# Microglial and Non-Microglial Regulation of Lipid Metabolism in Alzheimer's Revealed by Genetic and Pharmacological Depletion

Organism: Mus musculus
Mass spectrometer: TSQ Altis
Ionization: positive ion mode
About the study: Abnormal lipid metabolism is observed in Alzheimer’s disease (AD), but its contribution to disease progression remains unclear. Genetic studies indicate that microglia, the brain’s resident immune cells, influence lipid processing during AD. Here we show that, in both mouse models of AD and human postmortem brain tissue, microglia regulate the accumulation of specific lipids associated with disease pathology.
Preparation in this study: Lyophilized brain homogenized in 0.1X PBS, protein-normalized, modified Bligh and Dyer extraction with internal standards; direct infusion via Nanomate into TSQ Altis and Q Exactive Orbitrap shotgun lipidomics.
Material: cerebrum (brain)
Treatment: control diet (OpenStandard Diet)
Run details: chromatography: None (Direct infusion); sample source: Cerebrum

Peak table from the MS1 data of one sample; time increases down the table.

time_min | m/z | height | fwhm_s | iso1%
1.54 | 903.4 | 2.3e5 | 10 | -
1.54 | 973.2 | 2.3e5 | 12 | -
1.54 | 907.5 | 2.0e5 | 17 | -
1.54 | 919.0 | 1.4e5 | 6 | -
1.55 | 954.5 | 2.3e5 | 23 | -
1.55 | 687.2 | 2.3e5 | 18 | -
1.55 | 977.4 | 2.1e5 | 28 | -
1.55 | 931.9 | 1.8e5 | 6 | -
1.56 | 651.3 | 3.3e5 | 12 | -
1.56 | 707.1 | 2.9e5 | 8 | -
1.56 | 892.3 | 2.4e5 | 32 | -
1.56 | 950.9 | 2.2e5 | 14 | -
1.56 | 937.9 | 2.2e5 | 10 | -
1.56 | 982.5 | 2.1e5 | 10 | -
1.56 | 945.3 | 1.9e5 | 8 | -
1.56 | 963.6 | 1.9e5 | 7 | -
1.56 | 935.0 | 1.7e5 | 6 | -
1.56 | 663.7 | 1.6e5 | 12 | -
1.58 | 992.0 | 2.0e5 | 38 | -
1.58 | 625.8 | 1.7e5 | 14 | -
1.59 | 661.6 | 2.3e5 | 16 | -
1.59 | 887.1 | 2.0e5 | 19 | -
1.59 | 607.4 | 1.9e5 | 21 | -
1.59 | 648.9 | 1.7e5 | 14 | -
1.59 | 650.0 | 1.6e5 | 18 | -
1.59 | 616.4 | 1.6e5 | 18 | -
1.59 | 628.0 | 1.4e5 | 6 | -
1.60 | 690.1 | 2.7e5 | 10 | -
1.60 | 902.4 | 2.6e5 | 18 | -
1.60 | 924.2 | 2.3e5 | 19 | -
1.60 | 958.4 | 2.2e5 | 6 | -
1.60 | 615.9 | 1.5e5 | 18 | -
1.62 | 745.7 | 3.1e5 | 8 | -
1.62 | 969.1 | 2.3e5 | 24 | -
1.62 | 929.2 | 1.8e5 | 18 | -
1.62 | 917.5 | 1.8e5 | 15 | -
1.62 | 658.2 | 1.0e5 | 9 | -
1.63 | 717.5 | 3.4e5 | 43 | -
1.63 | 688.8 | 2.9e5 | 15 | -
1.63 | 874.2 | 2.5e5 | 8 | -
